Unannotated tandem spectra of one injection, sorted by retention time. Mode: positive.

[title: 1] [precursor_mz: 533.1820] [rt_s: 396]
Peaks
105.0296 ... 1000
106.0331 ... 79
160.9863 ... 22
163.0691 ... 724
164.0727 ... 74
178.9948 ... 50
197.0048 ... 84
215.0145 ... 136
301.0946 ... 22
341.0599 ... 27
359.0670 ... 60
362.1142 ... 704
363.1181 ... 73
399.0963 ... 112
503.1193 ... 947
504.1218 ... 316
505.1245 ... 65
507.1122 ... 28
521.1277 ... 121
522.1340 ... 38
531.3425 ... 51

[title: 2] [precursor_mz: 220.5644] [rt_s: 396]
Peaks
77.0352 ... 97
95.0462 ... 196
105.0308 ... 625
106.0294 ... 44
137.0525 ... 39
147.9764 ... 29
150.9786 ... 185
160.9840 ... 158
168.9874 ... 110
178.9939 ... 292
180.9956 ... 29
197.0053 ... 694
198.0095 ... 48
201.9950 ... 31
215.0149 ... 1000
216.0177 ... 90
219.0107 ... 39

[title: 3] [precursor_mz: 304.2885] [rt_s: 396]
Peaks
91.0512 ... 1000
92.0548 ... 69
105.0292 ... 23
212.2297 ... 957
213.2313 ... 138
304.2886 ... 839

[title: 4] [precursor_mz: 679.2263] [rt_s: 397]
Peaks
335.1784 ... 24
335.2039 ... 26
337.0916 ... 1000
338.0956 ... 220
339.0979 ... 31
365.1225 ... 642
366.1257 ... 150
367.1281 ... 22

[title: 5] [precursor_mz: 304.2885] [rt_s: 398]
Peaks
91.0512 ... 1000
92.0539 ... 79
212.1863 ... 22
212.2293 ... 782
213.2322 ... 123
304.2886 ... 634

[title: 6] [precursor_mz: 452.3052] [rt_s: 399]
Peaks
89.0567 ... 207
101.0920 ... 83
105.0291 ... 28
107.0669 ... 75
111.0400 ... 167
145.1172 ... 280
146.1204 ... 24
149.0553 ... 37
155.0647 ... 1000
156.0668 ... 90
157.0804 ... 230
158.0830 ... 28
163.1268 ... 463
164.1306 ... 39
173.0739 ... 185
217.0980 ... 191
255.1490 ... 123
261.1230 ... 85
273.1600 ... 23
295.0649 ... 48
317.1847 ... 305
318.1870 ... 48

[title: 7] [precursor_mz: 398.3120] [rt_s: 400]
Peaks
81.0679 ... 40
85.0260 ... 921
86.0274 ... 74
95.0817 ... 60
105.0305 ... 43
135.1108 ... 53
137.0547 ... 33
137.1239 ... 39
139.1045 ... 53
144.0962 ... 173
149.0547 ... 117
149.1300 ... 31
163.1424 ... 38
178.9946 ... 36
215.0143 ... 87
237.2076 ... 86
269.1671 ... 32
285.0515 ... 45
337.1898 ... 40
339.2420 ... 198
345.1754 ... 53
398.3121 ... 1000

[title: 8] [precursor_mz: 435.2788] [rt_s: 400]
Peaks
89.0568 ... 148
101.0924 ... 48
105.0325 ... 21
107.0658 ... 49
111.0402 ... 129
113.0566 ... 30
127.0716 ... 26
129.0496 ... 36
145.1169 ... 95
149.0543 ... 29
155.0651 ... 1000
156.0674 ... 78
157.0796 ... 176
163.1267 ... 153
173.0748 ... 107
174.0774 ... 24
199.0879 ... 25
217.0986 ... 51
261.1238 ... 61
266.2742 ... 74
295.0613 ... 38
317.1824 ... 90

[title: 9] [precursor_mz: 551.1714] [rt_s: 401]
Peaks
105.0297 ... 105
149.0541 ... 1000
150.0574 ... 96
193.0780 ... 61

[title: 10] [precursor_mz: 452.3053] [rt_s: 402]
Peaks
89.0576 ... 223
101.0922 ... 68
105.0294 ... 187
107.0663 ... 86
111.0392 ... 166
145.1154 ... 195
149.0550 ... 151
155.0645 ... 1000
156.0689 ... 62
157.0805 ... 265
163.0210 ... 69
163.0705 ... 65
163.1271 ... 473
173.0744 ... 169
217.0987 ... 178
255.1494 ... 111
261.1249 ... 94
273.1630 ... 58
285.0560 ... 62
295.0619 ... 175
317.1852 ... 232
331.1415 ... 69

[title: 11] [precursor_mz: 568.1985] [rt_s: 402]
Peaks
105.0299 ... 92
149.0541 ... 1000
150.0577 ... 105
193.0787 ... 114
233.0703 ... 40
381.0788 ... 43

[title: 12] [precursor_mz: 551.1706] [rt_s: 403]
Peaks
105.0298 ... 127
149.0537 ... 1000
150.0579 ... 102
163.0688 ... 59
193.0782 ... 72
333.0815 ... 60
548.3585 ... 22

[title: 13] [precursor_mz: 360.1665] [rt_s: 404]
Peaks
105.0296 ... 998
106.0331 ... 67
163.0690 ... 1000
164.0728 ... 94
178.9943 ... 36
197.0047 ... 56
215.0144 ... 104

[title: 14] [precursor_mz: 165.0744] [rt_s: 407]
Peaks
77.0365 ... 242
78.0396 ... 22
95.0456 ... 323
96.0490 ... 39
105.0310 ... 1000
106.0342 ... 131

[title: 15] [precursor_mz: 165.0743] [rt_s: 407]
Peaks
77.0366 ... 281
78.0399 ... 27
95.0456 ... 364
96.0492 ... 36
105.0311 ... 1000
106.0340 ... 152

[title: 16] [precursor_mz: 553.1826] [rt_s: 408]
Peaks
105.0292 ... 27
106.0466 ... 31
133.0806 ... 9
149.0536 ... 41
150.0555 ... 10
163.0674 ... 42
165.1193 ... 8
189.1047 ... 10
227.1175 ... 10
233.0667 ... 16
245.1255 ... 8
290.1936 ... 7
293.1987 ... 21
333.0810 ... 214
334.0841 ... 49
362.1156 ... 8
388.2912 ... 19
431.1508 ... 141
432.1533 ... 36
537.3229 ... 10
551.3234 ... 8
553.1824 ... 1000

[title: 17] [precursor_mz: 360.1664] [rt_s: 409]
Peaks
105.0295 ... 947
106.0329 ... 69
163.0689 ... 1000
164.0724 ... 94
178.9947 ... 39
197.0047 ... 58
215.0141 ... 102

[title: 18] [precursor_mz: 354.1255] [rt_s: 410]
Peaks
95.0472 ... 42
105.0300 ... 1000
163.0691 ... 323
164.0724 ... 55
215.0134 ... 79
279.0966 ... 44

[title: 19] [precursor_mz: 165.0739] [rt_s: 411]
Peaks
77.0361 ... 241
95.0450 ... 356
96.0490 ... 46
105.0303 ... 1000
106.0344 ... 130
163.0694 ... 21

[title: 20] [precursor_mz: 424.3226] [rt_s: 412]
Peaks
81.0674 ... 61
85.0250 ... 765
86.0284 ... 39
95.0819 ... 49
97.0958 ... 29
109.0979 ... 31
121.0961 ... 32
123.1106 ... 46
135.1117 ... 35
137.1251 ... 28
144.0951 ... 126
149.1275 ... 37
161.1252 ... 29
163.0691 ... 28
165.0825 ... 52
180.9812 ... 28
319.1795 ... 47
337.1901 ... 144
338.1925 ... 30
355.1966 ... 41
419.1543 ... 38
424.3224 ... 1000

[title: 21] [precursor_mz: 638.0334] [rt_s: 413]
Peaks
85.0981 ... 138
89.0558 ... 504
121.0591 ... 282
124.0752 ... 153
133.0801 ... 971
144.0703 ... 302
147.0730 ... 175
165.0816 ... 212
166.0833 ... 279
177.1035 ... 542
188.0933 ... 174
221.1279 ... 166
247.1944 ... 471
291.2176 ... 364
319.1802 ... 159
337.1892 ... 1000
338.1940 ... 209
355.1981 ... 403
356.2039 ... 131
407.1831 ... 248
451.2099 ... 356
495.2345 ... 247

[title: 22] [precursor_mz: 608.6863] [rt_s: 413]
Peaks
85.0980 ... 135
89.0561 ... 642
102.0632 ... 158
121.0586 ... 378
124.0758 ... 192
133.0794 ... 1000
144.0708 ... 345
147.0734 ... 170
165.0842 ... 165
166.0825 ... 293
177.1036 ... 521
188.0945 ... 148
221.1285 ... 171
247.1940 ... 482
291.2179 ... 316
363.1600 ... 159
407.1848 ... 320
451.2090 ... 419
452.2097 ... 128
495.2343 ... 202
605.3959 ... 346
606.3993 ... 227

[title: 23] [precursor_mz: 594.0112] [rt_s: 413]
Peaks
85.0981 ... 114
87.0405 ... 148
89.0560 ... 640
102.0628 ... 147
121.0593 ... 474
124.0750 ... 274
133.0793 ... 1000
144.0704 ... 326
147.0728 ... 218
165.0840 ... 189
166.0825 ... 252
177.1037 ... 652
188.0944 ... 116
221.1278 ... 167
247.1944 ... 610
248.1980 ... 128
291.2174 ... 304
363.1613 ... 173
407.1846 ... 368
451.2086 ... 345
495.2329 ... 293
539.2564 ... 117

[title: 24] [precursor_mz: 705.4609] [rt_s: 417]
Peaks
89.0625 ... 527
102.0708 ... 134
121.0682 ... 299
124.0846 ... 182
133.0896 ... 1000
144.0813 ... 188
147.0846 ... 133
155.1040 ... 128
165.0960 ... 194
166.0956 ... 181
177.1169 ... 472
221.1453 ... 124
247.2125 ... 576
248.2159 ... 110
291.2404 ... 408
365.1462 ... 132
407.2160 ... 159
451.2426 ... 180
495.2715 ... 149
702.4344 ... 745
702.9377 ... 548
703.4416 ... 296

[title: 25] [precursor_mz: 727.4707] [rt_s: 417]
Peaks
87.0471 ... 112
89.0629 ... 534
102.0715 ... 112
121.0679 ... 291
124.0842 ... 199
133.0897 ... 1000
144.0812 ... 262
147.0849 ... 141
165.0954 ... 193
166.0957 ... 227
177.1173 ... 552
188.1087 ... 143
221.1450 ... 132
247.2125 ... 569
291.2401 ... 464
407.2158 ... 205
451.2439 ... 221
495.2702 ... 158
724.4492 ... 850
724.9528 ... 655
725.4560 ... 340
725.9561 ... 124

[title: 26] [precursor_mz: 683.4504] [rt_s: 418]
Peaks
89.0626 ... 453
102.0709 ... 163
121.0682 ... 349
124.0844 ... 188
133.0898 ... 1000
144.0813 ... 183
147.0844 ... 153
155.1034 ... 115
165.0954 ... 200
166.0950 ... 155
177.1170 ... 464
221.1447 ... 124
247.2126 ... 626
248.2159 ... 113
291.2403 ... 395
407.2148 ... 174
451.2426 ... 191
495.2704 ... 132
680.4223 ... 937
680.9232 ... 682
681.4254 ... 361
681.9274 ... 116

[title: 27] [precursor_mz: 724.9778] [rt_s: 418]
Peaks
87.0469 ... 96
89.0627 ... 521
102.0701 ... 97
121.0681 ... 292
124.0844 ... 152
131.0740 ... 99
133.0896 ... 1000
144.0816 ... 252
147.0841 ... 159
149.0998 ... 96
155.1037 ... 118
165.0953 ... 166
166.0947 ... 196
177.1173 ... 507
188.1083 ... 146
221.1446 ... 145
247.2127 ... 622
291.2401 ... 513
292.2447 ... 93
407.2151 ... 190
451.2424 ... 199
495.2720 ... 144

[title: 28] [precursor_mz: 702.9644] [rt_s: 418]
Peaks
85.1040 ... 102
87.0467 ... 98
89.0626 ... 611
102.0711 ... 142
121.0681 ... 325
124.0844 ... 192
133.0896 ... 1000
144.0815 ... 277
147.0839 ... 179
155.1043 ... 91
165.0956 ... 220
166.0956 ... 217
177.1172 ... 538
188.1088 ... 109
221.1442 ... 183
247.2129 ... 694
248.2163 ... 116
291.2402 ... 569
292.2445 ... 105
407.2154 ... 186
451.2435 ... 234
495.2700 ... 153

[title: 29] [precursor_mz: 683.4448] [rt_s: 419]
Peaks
89.0632 ... 86
102.0715 ... 29
121.0692 ... 51
124.0849 ... 25
133.0906 ... 152
144.0818 ... 37
147.0858 ... 26
165.0966 ... 28
166.0968 ... 23
177.1184 ... 71
221.1458 ... 20
247.2144 ... 94
248.2173 ... 18
291.2416 ... 65
407.2181 ... 29
451.2460 ... 34
495.2741 ... 22
680.4261 ... 151
680.9285 ... 120
681.4290 ... 59
681.9290 ... 19
683.4352 ... 1000

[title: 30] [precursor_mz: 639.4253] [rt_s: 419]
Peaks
89.0635 ... 397
102.0716 ... 134
121.0687 ... 359
124.0850 ... 130
133.0906 ... 727
144.0824 ... 161
147.0853 ... 141
165.0967 ... 160
166.0961 ... 134
177.1183 ... 348
221.1457 ... 85
247.2146 ... 488
248.2173 ... 101
291.2419 ... 285
292.2463 ... 84
407.2180 ... 123
451.2460 ... 147
495.2741 ... 117
636.3982 ... 1000
636.8995 ... 666
637.4016 ... 341
637.9004 ... 97

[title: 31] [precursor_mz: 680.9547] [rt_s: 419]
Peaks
85.1045 ... 122
89.0634 ... 538
102.0716 ... 115
121.0690 ... 314
124.0849 ... 173
133.0906 ... 1000
144.0824 ... 279
147.0851 ... 147
149.1006 ... 128
165.0968 ... 211
166.0965 ... 258
177.1185 ... 551
188.1105 ... 149
221.1461 ... 165
247.2143 ... 658
291.2424 ... 536
292.2458 ... 107
337.1166 ... 135
365.1486 ... 310
407.2186 ... 223
451.2454 ... 249
495.2740 ... 163

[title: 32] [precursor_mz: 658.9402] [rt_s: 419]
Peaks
87.0479 ... 109
89.0634 ... 638
102.0716 ... 108
121.0688 ... 366
124.0853 ... 165
133.0905 ... 1000
144.0825 ... 270
147.0853 ... 176
149.1010 ... 96
155.1037 ... 97
165.0965 ... 213
166.0966 ... 257
177.1181 ... 474
188.1096 ... 136
221.1455 ... 158
247.2141 ... 709
248.2177 ... 118
291.2419 ... 478
292.2459 ... 94
407.2188 ... 194
451.2451 ... 213
495.2729 ... 155

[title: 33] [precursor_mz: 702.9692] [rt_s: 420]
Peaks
87.0477 ... 111
89.0634 ... 559
121.0691 ... 316
124.0853 ... 155
133.0905 ... 1000
144.0824 ... 264
147.0851 ... 145
149.1008 ... 126
155.1043 ... 101
165.0968 ... 196
166.0971 ... 250
177.1187 ... 495
188.1106 ... 151
221.1474 ... 167
247.2144 ... 600
248.2183 ... 125
291.2419 ... 483
292.2465 ... 97
363.1898 ... 103
407.2189 ... 211
451.2462 ... 222
495.2752 ... 133

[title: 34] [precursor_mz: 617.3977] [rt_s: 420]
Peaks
89.0629 ... 59
102.0715 ... 22
121.0686 ... 46
124.0850 ... 19
133.0899 ... 101
144.0821 ... 27
147.0851 ... 23
165.0968 ... 29
166.0956 ... 22
177.1180 ... 44
247.2132 ... 77
248.2163 ... 16
291.2422 ... 39
407.2168 ... 27
451.2466 ... 29
495.2737 ... 23
540.0234 ... 16
614.3823 ... 181
614.8848 ... 128
615.3872 ... 62
615.8881 ... 19
617.3915 ... 1000

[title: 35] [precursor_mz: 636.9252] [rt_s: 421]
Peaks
85.1048 ... 124
87.0477 ... 130
89.0630 ... 620
102.0706 ... 179
121.0687 ... 434
124.0843 ... 138
133.0902 ... 1000
144.0818 ... 312
147.0848 ... 168
149.1005 ... 140
163.1177 ... 111
165.0972 ... 257
166.0955 ... 235
177.1184 ... 472
188.1098 ... 143
221.1467 ... 138
247.2140 ... 789
291.2415 ... 484
337.1158 ... 142
407.2176 ... 229
451.2457 ... 272
495.2738 ... 191

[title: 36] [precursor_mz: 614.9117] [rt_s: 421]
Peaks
85.1043 ... 104
89.0632 ... 600
102.0706 ... 123
121.0685 ... 404
124.0848 ... 130
133.0902 ... 1000
144.0822 ... 255
147.0850 ... 169
149.1006 ... 119
165.0959 ... 236
166.0959 ... 198
177.1178 ... 462
188.1110 ... 150
221.1457 ... 136
247.2134 ... 689
248.2165 ... 139
291.2408 ... 419
319.2342 ... 406
363.1900 ... 95
407.2186 ... 221
451.2444 ... 249
495.2733 ... 195

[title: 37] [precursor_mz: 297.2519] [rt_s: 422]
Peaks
67.0573 ... 76
79.0574 ... 52
81.0732 ... 240
83.0888 ... 59
91.0571 ... 42
93.0728 ... 110
95.0891 ... 342
105.0733 ... 40
107.0893 ... 112
109.1037 ... 192
119.0890 ... 61
121.1049 ... 83
123.1205 ... 47
127.1158 ... 54
133.1050 ... 37
135.1211 ... 149
147.1206 ... 44
153.1309 ... 50
155.1484 ... 191
169.1278 ... 1000
170.1306 ... 97
279.2435 ... 58

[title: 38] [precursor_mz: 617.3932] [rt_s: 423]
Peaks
89.0630 ... 59
121.0684 ... 46
133.0899 ... 110
144.0817 ... 31
147.0851 ... 24
149.0999 ... 20
165.0961 ... 18
166.0957 ... 25
177.1174 ... 52
247.2140 ... 63
291.2413 ... 43
319.2345 ... 153
320.2384 ... 26
407.2159 ... 28
451.2454 ... 28
495.2719 ... 20
540.0235 ... 46
614.3822 ... 132
614.7184 ... 19
614.8832 ... 100
615.3859 ... 57
617.3907 ... 1000

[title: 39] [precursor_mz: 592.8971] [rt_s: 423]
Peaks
85.1051 ... 124
87.0482 ... 125
89.0626 ... 574
102.0716 ... 120
121.0688 ... 518
124.0844 ... 149
133.0897 ... 1000
135.0846 ... 106
144.0818 ... 247
147.0849 ... 264
149.0996 ... 174
165.0961 ... 290
166.0947 ... 215
177.1180 ... 495
188.1098 ... 100
221.1460 ... 158
247.2123 ... 577
291.2407 ... 318
407.2166 ... 302
451.2417 ... 263
495.2702 ... 193
589.4103 ... 110

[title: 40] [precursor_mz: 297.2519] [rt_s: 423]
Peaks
67.0567 ... 71
79.0583 ... 120
81.0731 ... 442
93.0732 ... 155
95.0891 ... 566
107.0895 ... 169
109.1049 ... 334
113.0638 ... 108
121.1049 ... 148
123.1203 ... 114
133.1070 ... 88
135.1210 ... 174
139.1156 ... 76
153.1333 ... 72
155.1481 ... 200
169.1281 ... 849
169.1642 ... 312
170.1319 ... 89
183.1441 ... 1000
184.1483 ... 137
251.2462 ... 210
279.2440 ... 74

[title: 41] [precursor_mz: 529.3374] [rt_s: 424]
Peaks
85.1049 ... 26
89.0633 ... 71
102.0713 ... 30
121.0687 ... 70
133.0905 ... 87
135.0854 ... 32
144.0816 ... 36
147.0845 ... 43
155.0149 ... 28
165.0989 ... 25
177.1176 ... 57
233.0857 ... 52
247.2139 ... 77
341.3171 ... 108
342.3208 ... 56
407.2157 ... 41
451.2452 ... 43
495.2762 ... 27
526.3259 ... 227
526.8276 ... 154
527.3288 ... 88
529.3364 ... 1000

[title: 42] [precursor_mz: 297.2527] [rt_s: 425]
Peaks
67.0585 ... 48
69.0733 ... 44
79.0574 ... 54
81.0735 ... 168
83.0531 ... 37
83.0886 ... 54
93.0730 ... 82
95.0889 ... 302
97.0685 ... 40
107.0885 ... 74
109.1053 ... 161
113.0633 ... 41
121.1052 ... 99
135.1220 ... 143
141.1329 ... 51
151.1536 ... 38
153.1324 ... 175
169.1271 ... 60
169.1649 ... 306
183.1440 ... 1000
184.1476 ... 104
251.2449 ... 147

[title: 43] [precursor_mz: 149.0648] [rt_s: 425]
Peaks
77.0420 ... 246
95.0508 ... 213
105.0381 ... 1000
106.0411 ... 149
149.0676 ... 114

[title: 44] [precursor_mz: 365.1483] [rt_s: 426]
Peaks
241.2245 ... 51
243.1070 ... 100
251.0891 ... 52
363.2647 ... 104
365.1473 ... 1000

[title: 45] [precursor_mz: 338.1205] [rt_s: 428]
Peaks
81.0737 ... 313
93.0755 ... 364
105.0388 ... 471
135.1203 ... 248
149.1395 ... 448
155.1133 ... 416
173.1249 ... 313
195.1425 ... 255
255.1015 ... 248
273.1169 ... 465
335.2037 ... 387
336.2030 ... 271
338.1233 ... 1000

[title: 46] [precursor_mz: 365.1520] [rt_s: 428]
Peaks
89.0634 ... 46
91.0574 ... 48
105.0373 ... 65
145.1080 ... 53
163.0823 ... 63
243.1086 ... 62
251.0913 ... 48
277.1095 ... 58
362.7523 ... 61
363.2661 ... 490
365.1512 ... 1000

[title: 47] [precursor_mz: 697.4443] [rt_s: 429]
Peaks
85.1070 ... 9
89.0645 ... 33
133.0911 ... 35
177.1199 ... 23
221.1456 ... 9
247.2170 ... 9
251.0880 ... 10
261.2317 ... 22
305.2605 ... 18
337.1181 ... 10
338.1154 ... 8
379.1693 ... 15
380.1746 ... 17
407.2188 ... 9
451.2456 ... 11
639.4385 ... 12
640.4419 ... 9
676.4218 ... 17
676.9214 ... 13
694.5086 ... 33
695.4709 ... 57
697.4450 ... 1000

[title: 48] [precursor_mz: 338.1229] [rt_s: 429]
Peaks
83.0909 ... 303
93.0728 ... 235
95.0879 ... 263
121.1045 ... 238
137.0682 ... 286
149.0645 ... 350
149.1398 ... 395
173.1303 ... 258
207.0618 ... 325
233.0793 ... 291
251.0890 ... 308
277.1026 ... 297
296.2704 ... 230
321.2218 ... 303
338.1244 ... 1000

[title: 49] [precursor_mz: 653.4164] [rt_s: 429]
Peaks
133.0921 ... 41
177.1191 ... 30
261.2325 ... 21
337.1198 ... 1000
338.1224 ... 182
339.1257 ... 31
650.4786 ... 46
651.4418 ... 108
653.4160 ... 700

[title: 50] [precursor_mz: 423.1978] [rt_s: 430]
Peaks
105.0395 ... 27
133.0933 ... 25
153.0002 ... 13
163.0612 ... 19
163.0805 ... 18
180.9976 ... 26
243.1073 ... 11
301.1554 ... 294
302.1585 ... 52
303.1613 ... 14
321.2260 ... 10
339.2378 ... 55
340.2493 ... 15
353.2175 ... 32
357.2497 ... 40
371.2256 ... 59
372.2340 ... 19
375.2570 ... 21
420.3005 ... 204
421.2415 ... 11
421.3027 ... 54
423.1982 ... 1000

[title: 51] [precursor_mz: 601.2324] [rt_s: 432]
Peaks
89.0644 ... 16
133.0916 ... 30
149.0659 ... 12
163.0836 ... 11
177.1206 ... 17
233.0887 ... 195
234.0919 ... 22
247.2535 ... 14
261.1224 ... 13
261.2336 ... 11
265.2652 ... 19
283.2784 ... 26
284.2777 ... 6
365.1512 ... 8
381.1116 ... 248
382.1155 ... 43
383.1170 ... 9
409.1444 ... 7
479.1905 ... 79
480.1934 ... 21
599.3850 ... 22
601.2332 ... 1000

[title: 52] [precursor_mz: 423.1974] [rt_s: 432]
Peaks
71.0902 ... 33
85.1064 ... 41
105.0378 ... 36
137.0663 ... 35
153.0001 ... 44
161.0711 ... 28
162.9882 ... 54
163.0782 ... 39
180.9977 ... 126
274.1911 ... 29
301.1530 ... 379
302.1593 ... 92
339.2371 ... 177
340.2406 ... 31
353.2141 ... 80
357.2444 ... 60
371.2291 ... 103
420.2516 ... 31
420.2994 ... 378
421.3035 ... 102
423.1985 ... 1000

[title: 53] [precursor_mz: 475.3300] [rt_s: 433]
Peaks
85.1051 ... 20
89.0642 ... 128
105.0400 ... 23
133.0921 ... 90
163.1162 ... 21
166.0980 ... 19
177.1202 ... 57
251.0898 ... 29
259.0978 ... 19
277.1073 ... 21
318.2223 ... 18
333.2059 ... 19
375.2146 ... 24
450.3098 ... 25
450.8090 ... 19
472.2586 ... 26
472.3182 ... 263
472.8205 ... 293
473.3235 ... 89
473.3669 ... 332
473.8227 ... 29
475.3285 ... 1000

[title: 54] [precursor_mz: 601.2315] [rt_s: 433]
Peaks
85.1058 ... 5
89.0633 ... 18
121.0704 ... 5
133.0928 ... 27
149.0665 ... 9
163.0825 ... 10
177.1206 ... 13
233.0883 ... 183
234.0918 ... 25
261.1225 ... 12
261.2339 ... 7
283.2780 ... 7
365.1505 ... 6
381.1112 ... 203
382.1136 ... 33
383.1181 ... 5
421.1458 ... 8
479.1891 ... 146
480.1911 ... 35
481.1917 ... 10
599.3823 ... 11
601.2311 ... 1000

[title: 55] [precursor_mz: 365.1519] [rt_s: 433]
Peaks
105.0407 ... 44
183.0843 ... 48
207.0638 ... 118
208.0685 ... 54
233.0830 ... 88
240.1212 ... 47
243.1100 ... 81
251.0925 ... 116
252.0924 ... 44
277.1097 ... 53
340.2332 ... 89
340.7349 ... 47
362.2494 ... 136
362.7510 ... 337
363.2634 ... 172
365.1526 ... 1000

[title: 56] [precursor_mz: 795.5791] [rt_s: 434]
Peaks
89.0645 ... 8
133.0921 ... 16
177.1188 ... 6
792.6305 ... 8
793.5620 ... 8
795.5805 ... 1000

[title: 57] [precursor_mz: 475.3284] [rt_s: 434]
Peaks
87.0484 ... 18
89.0645 ... 72
133.0910 ... 109
135.0869 ... 14
144.0848 ... 19
177.1201 ... 43
207.0614 ... 14
219.1463 ... 14
227.1205 ... 14
251.0889 ... 35
262.1369 ... 15
277.1039 ... 15
289.1767 ... 16
333.2007 ... 38
450.3068 ... 30
450.8169 ... 15
472.3187 ... 344
472.8215 ... 255
473.3296 ... 169
473.3662 ... 526
473.8217 ... 24
475.3281 ... 1000

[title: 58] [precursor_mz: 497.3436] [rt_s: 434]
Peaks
85.1067 ... 13
89.0643 ... 103
133.0912 ... 114
144.0823 ... 17
166.0986 ... 24
177.1181 ... 40
240.1230 ... 13
241.2240 ... 25
251.0959 ... 19
321.1333 ... 13
333.2030 ... 24
375.2146 ... 13
377.2290 ... 19
409.1911 ... 13
472.3203 ... 20
494.3344 ... 183
494.5887 ... 14
494.8380 ... 168
495.3319 ... 80
495.8372 ... 18
497.3415 ... 1000

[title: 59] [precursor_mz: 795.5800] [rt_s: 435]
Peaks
133.0917 ... 12
792.6304 ... 6
793.5543 ... 8
795.5797 ... 1000

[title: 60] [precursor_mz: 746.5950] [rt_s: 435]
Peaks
85.1059 ... 103
89.0642 ... 431
113.1371 ... 69
117.0950 ... 84
127.1548 ... 82
131.0762 ... 77
133.0918 ... 1000
134.0956 ... 77
175.1032 ... 51
177.1191 ... 572
178.1228 ... 80
183.2187 ... 55
221.1484 ... 139
227.2483 ... 55
265.1737 ... 83
271.2740 ... 96
315.3040 ... 105
547.3557 ... 104
729.5688 ... 331
730.5762 ... 142
731.5757 ... 51
746.5961 ... 676

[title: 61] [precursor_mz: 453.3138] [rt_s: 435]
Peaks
85.1044 ... 28
89.0644 ... 163
102.0721 ... 35
123.1229 ... 28
133.0918 ... 103
144.0830 ... 23
147.1236 ... 26
166.0946 ... 25
177.1177 ... 64
207.0617 ... 39
233.0803 ... 43
241.2254 ... 27
251.0887 ... 48
277.1057 ... 61
296.2031 ... 24
321.1280 ... 24
428.2919 ... 51
450.3037 ... 460
450.8064 ... 382
451.3097 ... 107
451.8086 ... 28
453.3137 ... 1000

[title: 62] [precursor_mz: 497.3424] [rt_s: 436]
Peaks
85.1051 ... 31
87.0488 ... 14
89.0648 ... 84
121.0712 ... 14
133.0918 ... 90
177.1191 ... 58
178.1228 ... 16
221.1478 ... 17
241.2234 ... 24
251.0899 ... 21
277.1111 ... 22
289.1707 ... 18
340.2542 ... 14
377.2323 ... 17
415.1985 ... 16
433.2087 ... 19
472.3201 ... 23
494.3326 ... 200
494.8334 ... 162
495.3371 ... 76
495.8378 ... 17
497.3421 ... 1000

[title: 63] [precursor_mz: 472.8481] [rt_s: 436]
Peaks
71.0897 ... 216
87.0488 ... 200
89.0642 ... 895
95.0883 ... 146
102.0704 ... 162
124.0858 ... 190
133.0910 ... 1000
142.0921 ... 168
154.0931 ... 246
166.0954 ... 153
177.1185 ... 617
221.0553 ... 278
233.0826 ... 234
239.0675 ... 255
251.0678 ... 159
251.0907 ... 169
277.1056 ... 180
318.2191 ... 153
333.2018 ... 258
377.2358 ... 153
450.3065 ... 331
471.3293 ... 243

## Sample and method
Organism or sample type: Homo sapiens
MS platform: maXis
Study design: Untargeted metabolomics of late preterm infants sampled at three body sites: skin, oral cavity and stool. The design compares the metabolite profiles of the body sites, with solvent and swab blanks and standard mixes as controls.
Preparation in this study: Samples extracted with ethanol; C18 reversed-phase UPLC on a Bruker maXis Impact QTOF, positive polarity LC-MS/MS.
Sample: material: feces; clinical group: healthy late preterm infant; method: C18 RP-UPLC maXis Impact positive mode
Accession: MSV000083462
